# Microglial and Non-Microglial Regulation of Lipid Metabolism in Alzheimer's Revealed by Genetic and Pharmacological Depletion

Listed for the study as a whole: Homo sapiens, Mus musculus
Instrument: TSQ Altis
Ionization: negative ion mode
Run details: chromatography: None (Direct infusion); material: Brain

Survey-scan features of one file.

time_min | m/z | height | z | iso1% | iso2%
0.40 | 830.8 | 5.9e4 | - | - | -
0.40 | 855.5 | 5.8e4 | - | - | -
0.40 | 894.3 | 5.7e4 | - | - | -
0.40 | 707.1 | 5.4e4 | - | - | -
0.40 | 900.4 | 5.4e4 | - | - | -
0.40 | 860.1 | 5.3e4 | - | - | -
0.40 | 638.5 | 4.9e4 | - | - | -
0.40 | 957.4 | 4.8e4 | - | - | -
0.40 | 999.4 | 4.1e4 | - | - | -
0.41 | 826.8 | 9.0e4 | - | - | -
0.41 | 743.9 | 8.3e4 | - | - | -
0.41 | 736.5 | 7.1e4 | - | - | -
0.41 | 988.5 | 6.9e4 | - | - | -
0.41 | 625.7 | 6.5e4 | - | - | -
0.41 | 731.6 | 6.3e4 | - | - | -
0.41 | 875.0 | 6.2e4 | - | - | -
0.41 | 624.6 | 6.1e4 | - | - | -
0.41 | 887.6 | 6.1e4 | - | - | -
0.41 | 933.3 | 6.0e4 | - | - | -
0.41 | 608.5 | 5.8e4 | - | - | -
0.41 | 632.2 | 5.8e4 | - | - | -
0.41 | 697.7 | 5.7e4 | - | - | -
0.41 | 735.6 | 5.6e4 | - | - | -
0.41 | 617.2 | 5.5e4 | - | - | -
0.41 | 915.3 | 5.3e4 | - | - | -
0.41 | 761.7 | 5.3e4 | - | - | -
0.41 | 852.0 | 4.9e4 | - | - | -
0.41 | 968.9 | 2.9e4 | - | - | -
0.43 | 814.5 | 1.0e5 | - | - | -
0.43 | 683.4 | 8.1e4 | - | - | -
0.43 | 828.3 | 7.8e4 | 1 | 78 | -
0.43 | 620.1 | 7.2e4 | - | - | -
0.43 | 805.3 | 7.2e4 | - | - | -
0.43 | 622.9 | 7.1e4 | - | - | -
0.43 | 631.6 | 7.0e4 | - | - | -
0.43 | 613.3 | 6.8e4 | - | - | -
0.43 | 681.2 | 6.7e4 | - | - | -
0.43 | 991.4 | 6.6e4 | - | - | -
0.43 | 825.6 | 6.3e4 | - | - | -
0.43 | 655.3 | 6.1e4 | - | - | -
